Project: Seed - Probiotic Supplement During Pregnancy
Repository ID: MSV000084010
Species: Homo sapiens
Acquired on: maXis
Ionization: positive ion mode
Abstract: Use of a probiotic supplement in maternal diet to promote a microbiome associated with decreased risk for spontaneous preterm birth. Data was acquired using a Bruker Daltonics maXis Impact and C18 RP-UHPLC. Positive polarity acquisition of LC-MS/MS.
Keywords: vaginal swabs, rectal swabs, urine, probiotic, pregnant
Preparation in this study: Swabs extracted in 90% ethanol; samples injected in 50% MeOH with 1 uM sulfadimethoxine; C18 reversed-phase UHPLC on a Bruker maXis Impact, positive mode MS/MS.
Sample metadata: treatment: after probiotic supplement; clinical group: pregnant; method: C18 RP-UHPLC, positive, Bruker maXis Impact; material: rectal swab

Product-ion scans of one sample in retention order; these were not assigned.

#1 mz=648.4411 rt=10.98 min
115.9655[0.006]
117.0920[0.009]
174.0718[0.008]
175.0715[0.006]
189.0057[0.008]
203.0929[0.011]
204.0936[0.006]
233.1145[0.008]
247.0474[0.006]
249.0621[0.012]
251.0608[0.007]
331.2076[0.008]
337.1052[0.205]
338.1098[0.024]
365.1427[0.007]
371.2414[0.006]
389.2484[0.008]
409.2737[0.007]
438.2867[0.011]
447.2928[0.012]
467.3085[0.006]
481.2281[0.008]
505.3346[0.010]
506.3380[0.005]
561.3626[0.006]
563.3762[0.012]
621.4218[0.014]
648.4410[1.000]

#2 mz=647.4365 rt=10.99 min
117.0898[0.058]
157.1036[0.040]
174.0732[0.109]
175.1348[0.042]
203.0932[0.083]
204.0919[0.050]
232.1150[0.053]
249.0676[0.063]
261.1346[0.042]
307.1077[0.042]
337.1057[0.750]
338.1119[0.082]
371.2454[0.043]
380.2460[0.074]
389.2555[0.076]
438.7865[0.050]
447.2961[0.116]
467.3082[0.060]
467.8094[0.040]
496.3293[0.074]
505.3338[0.053]
539.2760[0.050]
554.3693[0.045]
563.3801[0.071]
621.4187[0.076]
647.4349[1.000]

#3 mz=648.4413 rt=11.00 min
174.0733[0.008]
203.0923[0.006]
232.1129[0.006]
233.1136[0.005]
249.0624[0.009]
337.1052[0.126]
338.1078[0.013]
365.1431[0.006]
380.2438[0.006]
389.2524[0.009]
423.1929[0.005]
438.2846[0.006]
447.2893[0.012]
467.3153[0.007]
505.3340[0.010]
563.3772[0.012]
621.4182[0.011]
648.4411[1.000]

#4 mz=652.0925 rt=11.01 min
99.0802[0.013]
117.9593[0.013]
174.0737[0.021]
191.0223[0.023]
203.0927[0.018]
209.0330[0.013]
247.0468[0.025]
249.0616[0.025]
251.0569[0.015]
307.1031[0.022]
337.1053[0.391]
338.1082[0.070]
339.1129[0.014]
365.1461[0.026]
423.1883[0.013]
447.2914[0.016]
505.3346[0.027]
539.2731[0.011]
563.3790[0.020]
619.4088[0.011]
621.4163[0.027]
648.1058[0.048]
648.4401[0.566]
648.7745[1.000]
649.1097[0.684]
649.4435[0.206]
649.7790[0.069]
650.1125[0.025]

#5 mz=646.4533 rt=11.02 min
117.0925[0.099]
157.1206[0.093]
174.0731[0.165]
203.0950[0.226]
232.1141[0.162]
233.1123[0.106]
247.0470[0.110]
249.0627[0.123]
261.1362[0.153]
331.2060[0.109]
337.1053[1.000]
351.2266[0.104]
371.2414[0.093]
380.2510[0.099]
389.2518[0.201]
409.2666[0.163]
409.7653[0.099]
438.2892[0.178]
438.7917[0.110]
447.2927[0.164]
467.3115[0.153]
496.3311[0.110]
505.3308[0.182]
525.3488[0.103]
563.3777[0.157]
583.3896[0.088]
621.4219[0.159]
643.4439[0.089]

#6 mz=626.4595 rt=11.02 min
87.0439[0.023]
99.0797[0.012]
108.0874[0.016]
115.0761[0.013]
117.0912[0.044]
157.1215[0.017]
175.1329[0.032]
393.9766[0.014]
394.9744[0.013]
415.9702[0.019]
416.9734[0.013]
456.9912[0.020]
457.9907[0.011]
458.9854[0.010]
475.9902[0.011]
476.9942[0.020]
477.9924[0.023]
478.9919[0.037]
540.0096[0.018]
541.0103[0.114]
542.0080[0.024]
559.0226[0.041]
622.0365[0.025]
623.0322[1.000]
624.0345[0.261]

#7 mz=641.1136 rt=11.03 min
115.0760[0.242]
117.0915[0.611]
175.1346[0.374]
186.1239[0.253]
233.1732[0.211]
313.1987[0.388]
351.2260[0.453]
371.2400[0.308]
380.2481[0.567]
380.7455[0.327]
389.2526[0.855]
409.2677[1.000]
409.7685[0.292]
429.2809[0.280]
438.2888[0.884]
438.7891[0.267]
447.2932[0.783]
467.3069[0.732]
467.8115[0.377]
496.3286[0.747]
496.8295[0.323]
505.3362[0.458]
525.3469[0.381]
554.3738[0.312]
621.4196[0.293]
638.0873[0.354]
638.4205[0.322]
638.7563[0.230]

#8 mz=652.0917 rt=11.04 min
117.0913[0.011]
191.0197[0.012]
193.0185[0.010]
203.0925[0.013]
247.0496[0.019]
249.0637[0.029]
305.0923[0.010]
307.1043[0.019]
337.1049[0.262]
338.1088[0.051]
365.1483[0.021]
389.2519[0.013]
423.1868[0.017]
447.2920[0.016]
481.2285[0.013]
505.3330[0.019]
506.3370[0.013]
539.2734[0.014]
563.3778[0.031]
597.3130[0.012]
621.4197[0.030]
622.4215[0.014]
648.1060[0.065]
648.4412[0.592]
648.7755[1.000]
649.1099[0.717]
649.4431[0.224]
649.7771[0.074]

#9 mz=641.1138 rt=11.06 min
117.0916[0.518]
157.1037[0.217]
175.1337[0.346]
186.1241[0.270]
233.1746[0.268]
313.2006[0.256]
331.2089[0.244]
342.2188[0.237]
351.2271[0.374]
371.2396[0.333]
380.2467[0.743]
380.7486[0.258]
389.2526[0.704]
409.2686[0.803]
409.7682[0.450]
438.2901[1.000]
438.7916[0.381]
447.2959[0.873]
448.2970[0.294]
467.3084[0.963]
467.8097[0.435]
496.3302[0.685]
496.8297[0.282]
505.3386[0.555]
525.3510[0.329]
554.3712[0.205]
563.3780[0.222]
583.3926[0.226]

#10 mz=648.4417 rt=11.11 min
203.0928[0.005]
247.0518[0.006]
249.0625[0.006]
337.1060[0.041]
389.2515[0.009]
447.2939[0.008]
505.3326[0.007]
563.3782[0.010]
621.4189[0.007]
648.4411[1.000]

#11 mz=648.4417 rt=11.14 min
117.0914[0.005]
337.1058[0.040]
389.2527[0.006]
409.2683[0.005]
447.2942[0.008]
505.3341[0.009]
563.3743[0.005]
621.4175[0.009]
648.4415[1.000]

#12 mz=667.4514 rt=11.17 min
115.9633[0.021]
117.9596[0.021]
157.1244[0.009]
174.0721[0.014]
175.0715[0.010]
203.0962[0.011]
232.1159[0.015]
247.0477[0.013]
249.0616[0.015]
261.1349[0.013]
291.1519[0.012]
325.2006[0.016]
365.1371[0.034]
409.2675[0.013]
426.2324[0.012]
429.2829[0.010]
455.2492[0.012]
505.3330[0.012]
563.3730[0.011]
579.3043[0.010]
621.3982[0.014]
648.1068[0.063]
648.4346[0.047]
648.7720[0.050]
649.4355[0.012]
664.4586[0.014]
665.4617[0.019]
667.4529[1.000]

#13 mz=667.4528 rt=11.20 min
115.9643[0.012]
117.0906[0.008]
117.9591[0.011]
175.1317[0.005]
203.0940[0.008]
233.1134[0.014]
325.2011[0.011]
365.1349[0.012]
380.2466[0.008]
389.2494[0.007]
409.2703[0.006]
445.2840[0.009]
447.2896[0.009]
467.3145[0.007]
467.8131[0.005]
496.3287[0.010]
621.4117[0.015]
648.1074[0.024]
648.4429[0.026]
648.7720[0.014]
664.4712[0.009]
667.4532[1.000]

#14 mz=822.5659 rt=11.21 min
115.9613[0.006]
175.1316[0.007]
337.1018[0.008]
351.2304[0.010]
380.2431[0.013]
389.2517[0.007]
409.2657[0.009]
438.2884[0.010]
467.3087[0.013]
467.8122[0.008]
496.3330[0.010]
496.8207[0.007]
497.3318[0.006]
525.3434[0.007]
554.3811[0.007]
612.9370[0.007]
648.4540[0.006]
668.1271[0.006]
679.4621[0.008]
764.1924[0.079]
764.5254[0.064]
764.8625[0.041]
765.1918[0.028]
765.5215[0.015]
795.5500[0.011]
817.3624[0.007]
820.6411[0.007]
822.5685[1.000]

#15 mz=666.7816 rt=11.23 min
115.9658[0.012]
117.9600[0.015]
186.1251[0.014]
203.0955[0.016]
337.1054[0.025]
351.2263[0.014]
365.1375[0.028]
371.2443[0.016]
389.2495[0.013]
438.2924[0.016]
447.2862[0.019]
467.3117[0.015]
505.3345[0.028]
563.3791[0.012]
621.4136[0.021]
648.1068[0.027]
648.4384[0.031]
648.7746[0.024]
663.4691[0.026]
664.4480[0.021]
666.7834[1.000]

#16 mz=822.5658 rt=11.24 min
215.1429[0.006]
244.1644[0.007]
273.1884[0.007]
337.1074[0.006]
381.2491[0.008]
389.2555[0.011]
409.2627[0.007]
438.2865[0.017]
467.3165[0.006]
525.3510[0.011]
554.3801[0.007]
612.4300[0.007]
641.4421[0.006]
667.1194[0.006]
763.5269[0.006]
764.1868[0.046]
764.5308[0.052]
764.8592[0.041]
765.1969[0.023]
765.5518[0.010]
820.2885[0.006]
822.5667[1.000]

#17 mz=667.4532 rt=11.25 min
365.1378[0.006]
389.2508[0.007]
438.2897[0.006]
447.2922[0.007]
648.4449[0.006]
667.4536[1.000]

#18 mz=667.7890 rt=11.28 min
666.4624[0.006]
666.7839[0.098]
667.1155[0.130]
667.4537[0.929]
667.7884[1.000]
668.1231[0.604]

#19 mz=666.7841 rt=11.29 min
117.0919[0.024]
175.1357[0.019]
365.1405[0.030]
380.2487[0.027]
389.2519[0.043]
409.2645[0.042]
438.2876[0.039]
438.7942[0.020]
447.2898[0.037]
467.3127[0.019]
467.8062[0.021]
496.3296[0.029]
496.8262[0.018]
505.3373[0.032]
525.3613[0.019]
563.3768[0.024]
621.4189[0.031]
648.1047[0.020]
663.4657[0.032]
666.7826[1.000]

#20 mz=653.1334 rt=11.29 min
81.0317[0.019]
87.0442[0.026]
99.0810[0.035]
108.0858[0.053]
115.0762[0.048]
117.0910[0.074]
137.1077[0.033]
157.1206[0.023]
166.1281[0.047]
175.1331[0.039]
176.1361[0.018]
215.1650[0.018]
233.1743[0.023]
291.2182[0.016]
331.2061[0.018]
337.1053[1.000]
338.1093[0.165]
339.1043[0.017]
365.1460[0.025]
389.2487[0.034]
447.2957[0.045]
505.3364[0.037]
506.3445[0.020]
563.3824[0.046]
621.4202[0.021]
642.1113[0.035]
649.7832[0.054]
651.4384[0.028]

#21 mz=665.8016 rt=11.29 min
117.0907[0.857]
325.2012[0.483]
342.2234[0.469]
380.2458[0.611]
389.2492[0.968]
409.2671[0.704]
438.2900[0.846]
438.7883[0.586]
447.2920[0.903]
467.3069[0.724]
467.8167[0.756]
496.3312[0.586]
505.3340[0.901]
506.3343[0.464]
525.3519[0.568]
563.3848[0.646]
621.4143[0.600]
622.4215[0.547]
663.4666[1.000]

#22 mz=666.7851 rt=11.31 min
313.1987[0.040]
351.2238[0.032]
371.2415[0.042]
380.2449[0.044]
389.2498[0.071]
409.2682[0.058]
409.7680[0.040]
438.2906[0.055]
447.2929[0.069]
467.3089[0.061]
496.3248[0.049]
505.3351[0.049]
563.3776[0.050]
621.4224[0.096]
666.7822[1.000]

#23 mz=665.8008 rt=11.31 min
351.2252[0.436]
380.2481[0.457]
389.2534[0.587]
409.2687[0.657]
409.7678[0.392]
438.2910[0.560]
438.7931[0.421]
447.2910[1.000]
467.3070[0.640]
467.8145[0.528]
496.3319[0.604]
505.3347[0.411]
525.3500[0.362]
563.3801[0.725]
621.4210[0.896]
663.4688[0.816]

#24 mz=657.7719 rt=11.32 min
117.0917[0.378]
157.1234[0.139]
175.1333[0.253]
313.1977[0.272]
331.2091[0.151]
342.2195[0.151]
351.2262[0.159]
371.2418[0.165]
380.2460[0.549]
380.7479[0.209]
389.2503[0.524]
409.2682[0.854]
409.7694[0.266]
429.2861[0.140]
438.2887[1.000]
438.7887[0.307]
447.2931[0.570]
448.2986[0.140]
467.3109[0.891]
467.8114[0.360]
495.3261[0.162]
496.3282[0.591]
496.8325[0.260]
505.3351[0.323]
525.3500[0.385]
525.8533[0.156]
563.3724[0.157]
657.7734[0.763]

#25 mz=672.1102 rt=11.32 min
117.9595[0.019]
174.0726[0.031]
232.1153[0.011]
247.0461[0.016]
249.0638[0.012]
307.1012[0.019]
337.1035[0.017]
365.1507[0.015]
367.1460[0.020]
389.2522[0.024]
447.2952[0.019]
481.2320[0.018]
505.3342[0.027]
563.3782[0.013]
597.3113[0.018]
621.4218[0.022]
622.4278[0.015]
648.1051[0.013]
655.3657[0.012]
667.4553[0.021]
667.7919[0.080]
668.1232[0.200]
668.4581[1.000]
668.7909[0.986]
669.1257[0.433]
669.4583[0.099]
669.8080[0.019]
672.1148[0.088]

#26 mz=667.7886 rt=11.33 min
666.7822[0.029]
667.1169[0.034]
667.4544[0.899]
667.7888[1.000]
668.1235[0.620]

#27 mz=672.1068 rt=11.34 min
249.0636[0.012]
365.1434[0.011]
423.1843[0.015]
447.2957[0.014]
483.2312[0.011]
505.3317[0.013]
539.2756[0.012]
563.3713[0.012]
621.4169[0.023]
655.3527[0.012]
667.4628[0.017]
667.7896[0.057]
668.1232[0.174]
668.4575[1.000]
668.7906[0.844]
669.0400[0.010]
669.1250[0.411]
669.4601[0.075]
669.7965[0.029]
672.1141[0.087]

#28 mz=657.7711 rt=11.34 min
117.0918[0.337]
157.1032[0.215]
175.1335[0.363]
313.1992[0.328]
331.2115[0.239]
342.2201[0.188]
351.2258[0.366]
371.2414[0.274]
380.2466[0.683]
380.7470[0.187]
389.2518[0.601]
409.2661[0.813]
409.7699[0.331]
438.2890[1.000]
438.7896[0.526]
447.2928[0.552]
458.3019[0.183]
467.3094[0.974]
467.8107[0.535]
496.3303[0.689]
496.8306[0.296]
505.3365[0.318]
525.3521[0.379]
525.8519[0.206]
554.3719[0.219]
563.3786[0.208]
583.3895[0.205]
657.7729[0.460]

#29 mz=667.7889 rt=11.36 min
666.7813[0.014]
667.1179[0.016]
667.4544[0.878]
667.7886[1.000]
668.1232[0.611]

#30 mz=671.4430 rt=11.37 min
667.4542[0.047]
667.7889[0.596]
668.1229[1.000]
668.4577[0.689]
668.7922[0.219]
669.1268[0.084]
669.4611[0.024]
